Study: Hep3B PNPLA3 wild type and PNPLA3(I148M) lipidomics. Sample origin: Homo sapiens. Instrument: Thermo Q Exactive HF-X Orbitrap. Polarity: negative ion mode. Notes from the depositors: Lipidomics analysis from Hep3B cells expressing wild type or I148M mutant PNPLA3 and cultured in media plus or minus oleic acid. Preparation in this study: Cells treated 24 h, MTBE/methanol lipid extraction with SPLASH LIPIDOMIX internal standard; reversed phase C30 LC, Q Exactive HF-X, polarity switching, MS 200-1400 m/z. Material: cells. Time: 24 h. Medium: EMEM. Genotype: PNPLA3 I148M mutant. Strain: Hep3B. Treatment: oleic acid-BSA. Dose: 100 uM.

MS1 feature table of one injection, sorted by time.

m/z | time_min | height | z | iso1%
329.2484 | 4.02 | 7.6e4 | - | -
721.4489 | 4.02 | 6.7e4 | - | -
207.0882 | 4.02 | 5.3e4 | - | -
772.3236 | 4.02 | 4.8e4 | - | -
568.6082 | 4.02 | 4.6e4 | - | -
280.9828 | 4.02 | 4.4e4 | - | -
719.5653 | 4.02 | 4.3e4 | - | -
481.3310 | 4.02 | 4.0e4 | - | -
429.2822 | 4.03 | 1.0e5 | - | -
214.4346 | 4.03 | 8.6e4 | - | -
616.2842 | 4.03 | 4.7e4 | - | -
1003.6732 | 4.03 | 4.1e4 | - | -
239.0921 | 4.03 | 3.9e4 | - | -
391.2620 | 4.05 | 8.3e4 | - | -
455.2817 | 4.05 | 7.6e4 | - | -
279.2328 | 4.05 | 7.6e4 | - | -
283.2642 | 4.05 | 7.3e4 | - | -
473.2821 | 4.05 | 7.0e4 | 1 | 47
264.9342 | 4.05 | 6.3e4 | - | -
407.1684 | 4.05 | 5.0e4 | - | -
262.0747 | 4.05 | 4.5e4 | - | -
242.1759 | 4.05 | 4.0e4 | - | -
232.9862 | 4.06 | 3.7e5 | - | -
548.2967 | 4.06 | 1.3e5 | 1 | 30
227.0921 | 4.06 | 4.2e4 | - | -
632.3930 | 4.08 | 9.9e4 | 1 | 35
534.3564 | 4.08 | 4.5e4 | - | -
348.9539 | 4.10 | 5.5e4 | - | -
828.4057 | 4.32 | 5.4e4 | 1 | 61
582.3777 | 4.54 | 5.5e4 | - | -
552.3672 | 4.75 | 6.2e4 | - | -
464.3144 | 4.80 | 2.2e5 | 1 | 25
222.8778 | 4.83 | 4.5e4 | - | -
466.3304 | 4.92 | 4.2e4 | 1 | 34
582.3777 | 4.94 | 1.0e5 | 1 | 35
554.3827 | 4.94 | 6.0e4 | 1 | 38
299.2591 | 4.95 | 5.6e4 | 1 | 24
494.3253 | 5.00 | 4.0e4 | 1 | 29
635.4165 | 5.17 | 9.5e4 | 1 | 36
355.1582 | 5.26 | 1.2e5 | - | -
400.1556 | 5.26 | 5.7e4 | 1 | 27
371.1530 | 5.29 | 4.6e4 | - | -
255.2327 | 5.31 | 1.9e5 | - | -
207.0882 | 5.31 | 7.5e4 | - | -
239.0922 | 5.32 | 5.0e4 | - | -
637.4325 | 5.32 | 4.1e4 | - | -
839.6185 | 5.35 | 2.1e5 | - | -
221.1543 | 5.35 | 7.8e4 | - | -
236.1051 | 5.35 | 6.3e4 | - | -
242.9944 | 5.35 | 5.7e4 | - | -
767.6246 | 5.35 | 4.7e4 | - | -
811.5820 | 5.37 | 2.2e5 | - | -
300.9747 | 5.37 | 9.9e4 | - | -
210.8836 | 5.37 | 9.3e4 | - | -
758.5876 | 5.37 | 7.1e4 | 1 | 68
297.1618 | 5.37 | 4.2e4 | - | -
410.3141 | 5.37 | 4.0e4 | - | -
212.9787 | 5.38 | 3.5e5 | - | -
214.4327 | 5.38 | 1.1e5 | - | -
409.3111 | 5.38 | 8.8e4 | - | -
295.2275 | 5.38 | 5.0e4 | - | -
212.8813 | 5.38 | 4.7e4 | - | -
473.2823 | 5.40 | 1.7e5 | - | -
766.6213 | 5.40 | 7.2e4 | - | -
298.9569 | 5.40 | 4.0e4 | - | -
294.9498 | 5.41 | 1.5e5 | - | -
840.6215 | 5.41 | 1.3e5 | 1 | 39
582.8803 | 5.41 | 1.1e5 | - | -
368.9613 | 5.41 | 1.0e5 | - | -
829.5927 | 5.41 | 8.7e4 | - | -
226.9654 | 5.41 | 5.4e4 | - | -
344.9789 | 5.41 | 5.3e4 | - | -
333.0950 | 5.41 | 5.1e4 | - | -
335.8910 | 5.41 | 4.0e4 | - | -
356.9237 | 5.41 | 3.8e4 | - | -
482.8764 | 5.43 | 5.6e4 | - | -
527.3379 | 5.43 | 4.9e4 | - | -
239.1286 | 5.43 | 4.7e4 | - | -
329.2333 | 5.43 | 4.3e4 | - | -
481.3321 | 5.45 | 1.8e5 | - | -
304.9138 | 5.45 | 1.3e5 | - | -
313.2384 | 5.45 | 8.3e4 | - | -
981.8609 | 5.45 | 8.0e4 | - | -
699.6055 | 5.45 | 7.3e4 | - | -
498.9179 | 5.45 | 7.3e4 | - | -
262.0747 | 5.45 | 6.0e4 | - | -
394.8916 | 5.45 | 5.8e4 | - | -
385.9385 | 5.45 | 5.3e4 | - | -
644.8510 | 5.45 | 4.8e4 | - | -
269.2121 | 5.45 | 4.7e4 | - | -
536.8843 | 5.45 | 4.7e4 | - | -
338.1972 | 5.45 | 4.4e4 | - | -
692.8558 | 5.45 | 4.1e4 | - | -
285.2069 | 5.45 | 3.8e4 | - | -
604.8720 | 5.45 | 3.8e4 | - | -
378.9181 | 5.46 | 2.7e5 | - | -
426.1713 | 5.46 | 1.5e5 | - | -
372.9012 | 5.46 | 1.3e5 | - | -
362.9418 | 5.46 | 9.3e4 | - | -
760.5856 | 5.46 | 8.9e4 | - | -
517.1484 | 5.46 | 6.7e4 | - | -
348.9539 | 5.46 | 6.3e4 | - | -
624.8688 | 5.46 | 6.3e4 | - | -
530.8670 | 5.46 | 6.1e4 | - | -
366.2260 | 5.46 | 5.5e4 | - | -
827.5176 | 5.46 | 5.4e4 | - | -
598.8543 | 5.46 | 5.2e4 | - | -
271.2281 | 5.46 | 5.2e4 | - | -
207.9307 | 5.46 | 5.0e4 | - | -
718.8560 | 5.46 | 4.9e4 | - | -
761.6018 | 5.46 | 4.8e4 | - | -
534.8877 | 5.46 | 4.5e4 | - | -
723.6258 | 5.46 | 4.4e4 | - | -
204.9700 | 5.46 | 4.1e4 | - | -
398.9113 | 5.46 | 4.1e4 | - | -
365.1788 | 5.46 | 3.9e4 | - | -
340.2031 | 5.46 | 3.9e4 | - | -
211.0970 | 5.46 | 3.7e4 | - | -
215.1285 | 5.46 | 3.7e4 | - | -
316.9476 | 5.48 | 3.6e5 | - | -
742.6319 | 5.48 | 3.1e5 | 1 | 41
293.1758 | 5.48 | 2.7e5 | 1 | 24
563.5042 | 5.48 | 2.6e5 | 1 | 48
446.9054 | 5.48 | 2.3e5 | - | -
310.9309 | 5.48 | 2.0e5 | - | -
514.8927 | 5.48 | 2.0e5 | - | -
349.2360 | 5.48 | 1.5e5 | 1 | 27
440.8885 | 5.48 | 1.4e5 | - | -
662.4225 | 5.48 | 1.3e5 | 1 | 53
214.4307 | 5.48 | 1.3e5 | - | -
299.9189 | 5.48 | 1.1e5 | - | -
417.2232 | 5.48 | 1.1e5 | - | -
576.8632 | 5.48 | 8.3e4 | - | -
550.8639 | 5.48 | 8.1e4 | - | -
474.2858 | 5.48 | 7.1e4 | - | -
288.9364 | 5.48 | 6.8e4 | - | -
618.8509 | 5.48 | 6.6e4 | - | -
430.9298 | 5.48 | 6.3e4 | - | -
462.8793 | 5.48 | 6.2e4 | - | -
588.8974 | 5.48 | 6.2e4 | - | -
656.8851 | 5.48 | 5.8e4 | - | -
650.8677 | 5.48 | 5.7e4 | - | -
411.2061 | 5.48 | 5.6e4 | - | -
265.1477 | 5.48 | 5.3e4 | - | -
459.1285 | 5.48 | 5.1e4 | - | -
311.2227 | 5.48 | 4.8e4 | - | -
203.0596 | 5.48 | 4.6e4 | - | -
831.6478 | 5.48 | 4.3e4 | - | -
566.9050 | 5.48 | 4.2e4 | - | -
637.4321 | 5.48 | 4.0e4 | - | -
271.0159 | 5.49 | 2.8e5 | - | -
743.5944 | 5.49 | 2.1e5 | 1 | 51
264.9342 | 5.49 | 1.9e5 | - | -
795.6353 | 5.49 | 1.6e5 | - | -
452.9224 | 5.49 | 1.5e5 | - | -
508.8757 | 5.49 | 1.4e5 | - | -
816.6073 | 5.49 | 1.2e5 | - | -
715.6129 | 5.49 | 1.2e5 | 1 | 60
482.3355 | 5.49 | 7.4e4 | - | -
424.9113 | 5.49 | 7.1e4 | - | -
492.8993 | 5.49 | 6.1e4 | - | -
227.0922 | 5.49 | 6.0e4 | - | -
297.2432 | 5.49 | 5.7e4 | - | -
556.8807 | 5.49 | 5.1e4 | - | -
468.8961 | 5.49 | 4.5e4 | - | -
302.8284 | 5.49 | 4.5e4 | - | -
602.8745 | 5.49 | 4.3e4 | - | -
861.5925 | 5.51 | 2.1e5 | 1 | 37
242.9432 | 5.51 | 2.0e5 | - | -
357.2798 | 5.51 | 1.8e5 | 1 | 38
812.5855 | 5.51 | 1.4e5 | - | -
520.9100 | 5.51 | 1.2e5 | - | -
533.1431 | 5.51 | 9.2e4 | - | -
830.5952 | 5.51 | 8.2e4 | - | -
407.1684 | 5.51 | 6.2e4 | - | -
400.9090 | 5.51 | 5.8e4 | - | -
560.8867 | 5.51 | 5.0e4 | - | -
249.0346 | 5.51 | 5.0e4 | - | -
314.1121 | 5.91 | 7.4e4 | 1 | 15
210.9687 | 5.95 | 5.5e4 | - | -
533.2915 | 5.95 | 4.9e4 | 1 | 36
622.4088 | 5.99 | 7.9e4 | 1 | 42
596.3932 | 6.02 | 9.3e4 | - | -
534.3563 | 6.07 | 3.4e5 | 1 | 28
508.3405 | 6.10 | 1.2e5 | 1 | 30
764.6067 | 6.15 | 5.9e4 | - | -
735.5818 | 6.18 | 1.9e5 | 1 | 57
300.0964 | 6.18 | 1.8e5 | - | -
859.5874 | 6.21 | 2.6e5 | 1 | 63
811.5820 | 6.21 | 9.5e4 | 1 | 48
744.5984 | 6.21 | 4.3e4 | - | -
743.6354 | 6.22 | 5.8e4 | 1 | 34
760.5852 | 6.22 | 4.7e4 | - | -
715.6131 | 6.24 | 7.3e4 | - | -
727.6480 | 6.24 | 4.1e4 | - | -
446.3763 | 6.25 | 7.7e4 | 1 | 39
793.6289 | 6.27 | 3.5e5 | 1 | 48
742.6319 | 6.27 | 1.1e5 | - | -
839.6184 | 6.28 | 8.2e4 | 1 | 56
353.3061 | 6.47 | 4.2e4 | - | -
738.5827 | 6.50 | 4.6e4 | 1 | 23
758.5878 | 6.50 | 3.9e4 | - | -
716.6161 | 6.56 | 3.7e4 | - | -
760.5852 | 6.61 | 5.5e4 | 1 | 53
359.2958 | 6.65 | 4.8e4 | - | -
494.3620 | 6.79 | 6.1e4 | 1 | 25
582.4137 | 6.90 | 4.7e4 | 1 | 34
839.4871 | 6.99 | 9.0e4 | 1 | 47
409.3110 | 7.01 | 7.8e4 | 1 | 30
348.9538 | 7.07 | 5.8e4 | - | -
1043.0504 | 7.07 | 3.8e4 | - | -
901.5445 | 7.08 | 6.0e4 | 1 | 51
385.9386 | 7.08 | 4.5e4 | - | -
717.6118 | 7.10 | 3.9e4 | 1 | 44
743.5947 | 7.11 | 7.3e4 | 1 | 63
773.6417 | 7.11 | 6.8e4 | - | -
758.5877 | 7.11 | 4.6e4 | - | -
556.8809 | 7.11 | 4.2e4 | - | -
250.9644 | 7.11 | 4.2e4 | - | -
624.8684 | 7.11 | 4.0e4 | - | -
576.8633 | 7.11 | 3.9e4 | - | -
815.4873 | 7.11 | 3.8e4 | 1 | 72
725.6416 | 7.13 | 3.5e5 | 1 | 52
271.0159 | 7.13 | 2.4e5 | - | -
742.6317 | 7.13 | 1.8e5 | 1 | 41
283.2642 | 7.13 | 1.3e5 | 1 | 26
378.9181 | 7.13 | 1.3e5 | - | -
316.9476 | 7.13 | 1.2e5 | - | -
715.6132 | 7.13 | 9.3e4 | - | -
310.9309 | 7.13 | 8.0e4 | - | -
264.9342 | 7.13 | 7.5e4 | - | -
214.4283 | 7.13 | 6.5e4 | - | -
857.5718 | 7.13 | 6.2e4 | - | -
344.9789 | 7.13 | 5.7e4 | - | -
425.1997 | 7.13 | 5.3e4 | - | -
430.0690 | 7.13 | 4.0e4 | - | -
362.9415 | 7.13 | 3.7e4 | - | -
735.5817 | 7.14 | 2.8e5 | 1 | 48
309.2798 | 7.14 | 2.6e5 | 1 | 18
839.6184 | 7.14 | 2.5e5 | 1 | 59
811.5820 | 7.14 | 1.7e5 | 1 | 57
520.9098 | 7.14 | 1.1e5 | - | -
514.8927 | 7.14 | 1.0e5 | - | -
452.9225 | 7.14 | 8.4e4 | - | -
304.9138 | 7.14 | 5.9e4 | - | -
582.8803 | 7.14 | 5.9e4 | - | -
207.0882 | 7.14 | 5.8e4 | - | -
409.2047 | 7.14 | 5.5e4 | - | -
473.2821 | 7.14 | 5.5e4 | - | -
481.3321 | 7.14 | 5.0e4 | - | -
399.1840 | 7.14 | 4.9e4 | - | -
829.5926 | 7.14 | 4.1e4 | 1 | 84
650.8675 | 7.14 | 4.0e4 | - | -
355.2853 | 7.14 | 4.0e4 | - | -
508.8756 | 7.14 | 3.8e4 | - | -
821.6603 | 7.14 | 3.8e4 | - | -
232.9862 | 7.16 | 2.0e5 | - | -
446.9054 | 7.16 | 9.9e4 | - | -
368.9613 | 7.16 | 7.9e4 | - | -
383.1894 | 7.16 | 7.2e4 | - | -
789.5284 | 7.16 | 5.7e4 | 1 | 61
407.1683 | 7.16 | 4.9e4 | - | -
588.8976 | 7.16 | 4.1e4 | - | -
239.0922 | 7.16 | 3.9e4 | - | -
618.8514 | 7.16 | 3.8e4 | - | -
294.9500 | 7.17 | 8.1e4 | - | -
300.9751 | 7.17 | 5.6e4 | - | -
593.4058 | 7.28 | 1.1e5 | 1 | 42
661.3932 | 7.29 | 4.2e4 | 1 | 43
214.4311 | 7.32 | 3.7e4 | - | -
661.4398 | 7.34 | 4.0e4 | 1 | 47
691.5035 | 7.38 | 7.3e4 | 1 | 46
1045.0664 | 7.40 | 4.7e4 | - | -
803.1970 | 7.41 | 5.3e4 | 1 | 58
871.1840 | 7.43 | 3.7e4 | 1 | 70
841.6275 | 7.48 | 5.7e4 | - | -
933.4898 | 7.49 | 6.5e4 | 1 | 64
792.5392 | 7.49 | 3.9e4 | - | -
773.6416 | 7.54 | 3.8e4 | - | -
650.4402 | 7.58 | 1.1e5 | 1 | 38
717.5191 | 7.61 | 2.3e5 | 1 | 47
818.5553 | 7.67 | 4.9e4 | 1 | 50
791.4871 | 7.72 | 2.8e5 | 1 | 72
841.5027 | 7.75 | 3.0e5 | 1 | 53
536.3720 | 7.75 | 2.3e5 | 1 | 31
867.5183 | 7.86 | 2.0e5 | 1 | 45
705.5191 | 8.13 | 1.3e5 | 1 | 48
782.5342 | 8.13 | 4.6e4 | 1 | 38
743.4879 | 8.16 | 6.0e4 | 1 | 51
901.5450 | 8.19 | 4.4e4 | 1 | 58
879.5033 | 8.21 | 4.6e4 | 1 | 47
829.4874 | 8.24 | 8.4e4 | 1 | 35
805.5000 | 8.25 | 6.0e4 | - | -
866.5553 | 8.27 | 4.2e4 | 1 | 48
843.5183 | 8.28 | 1.3e5 | 1 | 57
842.5556 | 8.28 | 6.1e4 | - | -
867.5180 | 8.30 | 2.6e5 | 1 | 52
720.4825 | 8.30 | 4.3e4 | - | -
868.5702 | 8.34 | 4.7e4 | - | -
735.5305 | 8.36 | 5.7e4 | 1 | 35
763.5608 | 8.39 | 1.4e5 | - | -
690.4503 | 8.39 | 1.0e5 | 1 | 58
820.5706 | 8.42 | 7.8e4 | 1 | 51
1082.6486 | 8.42 | 4.0e4 | - | -
764.5641 | 8.44 | 6.4e4 | - | -
862.5821 | 8.44 | 5.7e4 | 1 | 53
1269.7315 | 8.45 | 1.4e5 | 1 | 69
774.5292 | 8.47 | 5.3e4 | 1 | 46
804.5169 | 8.47 | 4.1e4 | 1 | 38
731.5351 | 8.48 | 1.0e5 | 1 | 32
780.5179 | 8.50 | 5.5e4 | 1 | 56
229.9053 | 8.50 | 4.4e4 | - | -
520.3770 | 8.51 | 1.3e5 | 1 | 35
769.5044 | 8.53 | 1.9e5 | 1 | 49
797.5172 | 8.54 | 9.3e4 | - | -
945.2030 | 8.54 | 4.2e4 | 1 | 78
1040.6374 | 8.56 | 1.8e5 | 1 | 52
920.5960 | 8.56 | 8.8e4 | 1 | 60
355.3217 | 8.56 | 4.9e4 | - | -
764.4987 | 8.56 | 4.6e4 | 1 | 47
761.5452 | 8.62 | 2.9e5 | 1 | 44
708.4608 | 8.63 | 4.7e4 | 1 | 59
805.4874 | 8.65 | 2.7e5 | 1 | 46
228.9053 | 8.66 | 3.7e5 | - | -
817.5665 | 8.66 | 4.0e4 | - | -
550.3881 | 8.66 | 3.8e4 | - | -
1370.7792 | 8.68 | 5.7e4 | 1 | 63
869.5336 | 8.71 | 1.4e5 | 1 | 54
522.3926 | 8.71 | 5.2e4 | - | -
831.5041 | 8.71 | 4.8e4 | - | -
297.0590 | 8.71 | 4.2e4 | - | -
901.5440 | 8.72 | 7.6e4 | 1 | 42
594.4348 | 8.74 | 4.9e4 | - | -
204.9398 | 8.74 | 4.4e4 | - | -
666.4504 | 8.75 | 1.4e5 | 1 | 43
899.5291 | 8.75 | 5.5e4 | 1 | 60
718.5743 | 8.77 | 1.4e5 | 1 | 57
816.5654 | 8.77 | 8.9e4 | - | -
610.4452 | 8.77 | 8.3e4 | 1 | 42
210.9686 | 8.77 | 5.2e4 | - | -
1167.6998 | 8.78 | 2.2e5 | 1 | 45
212.9103 | 8.78 | 2.1e5 | - | -
329.0324 | 8.78 | 1.6e5 | - | -
842.5547 | 8.78 | 5.1e4 | - | -
734.4759 | 8.80 | 2.5e5 | 1 | 53
226.9652 | 8.80 | 3.9e4 | - | -
1020.6484 | 8.80 | 3.7e4 | 1 | 77
815.5612 | 8.81 | 1.5e5 | - | -
890.5169 | 8.81 | 4.7e4 | - | -
701.5839 | 8.83 | 2.5e5 | 1 | 55
771.5774 | 8.83 | 1.1e5 | - | -
368.9611 | 8.83 | 6.9e4 | - | -
232.9862 | 8.84 | 1.8e5 | - | -
348.9539 | 8.84 | 6.8e4 | - | -
691.5549 | 8.84 | 6.2e4 | - | -
878.5852 | 8.84 | 4.1e4 | - | -
804.5762 | 8.84 | 3.7e4 | - | -
384.9351 | 8.86 | 3.3e5 | - | -
840.6211 | 8.86 | 6.0e4 | - | -
717.4715 | 8.86 | 4.3e4 | - | -
244.9004 | 8.86 | 3.9e4 | - | -
227.9814 | 8.86 | 3.7e4 | - | -
719.4888 | 8.87 | 2.3e5 | 1 | 40
904.6004 | 8.89 | 1.4e5 | - | -
286.0266 | 8.89 | 4.3e4 | - | -
271.0158 | 8.92 | 3.0e5 | - | -
214.4246 | 8.92 | 1.5e5 | - | -
221.8784 | 8.92 | 9.1e4 | - | -
743.4865 | 8.92 | 8.0e4 | - | -
1017.4616 | 8.92 | 6.8e4 | - | -
224.8798 | 8.92 | 6.8e4 | - | -
1085.4500 | 8.92 | 5.8e4 | - | -
1091.4660 | 8.92 | 5.5e4 | - | -
764.6069 | 8.92 | 5.1e4 | - | -
749.6020 | 8.93 | 2.6e5 | 1 | 49
955.4924 | 8.93 | 2.2e5 | 1 | 44
811.5817 | 8.93 | 1.9e5 | 1 | 65
794.5552 | 8.93 | 1.6e5 | - | -
726.6445 | 8.93 | 1.5e5 | - | -
949.5075 | 8.93 | 1.2e5 | - | -
681.6152 | 8.93 | 1.2e5 | 1 | 34
407.1683 | 8.93 | 1.2e5 | - | -
905.6041 | 8.93 | 1.2e5 | - | -
473.2822 | 8.93 | 1.1e5 | - | -
839.6183 | 8.93 | 1.0e5 | - | -
841.6272 | 8.93 | 1.0e5 | 1 | 57
816.6071 | 8.93 | 9.8e4 | - | -
264.9343 | 8.93 | 7.5e4 | - | -
720.4980 | 8.93 | 5.6e4 | - | -
239.0920 | 8.93 | 4.9e4 | - | -
236.1049 | 8.93 | 4.8e4 | - | -
283.1912 | 8.93 | 4.4e4 | - | -
297.1617 | 8.93 | 4.0e4 | - | -
716.6171 | 8.93 | 3.8e4 | - | -
222.8777 | 8.95 | 1.5e5 | - | -
552.4631 | 8.95 | 1.2e5 | 1 | 56
1023.4793 | 8.95 | 1.1e5 | 1 | 43
218.8774 | 8.95 | 6.3e4 | - | -
481.3320 | 8.95 | 5.9e4 | - | -
233.9302 | 8.95 | 5.8e4 | - | -
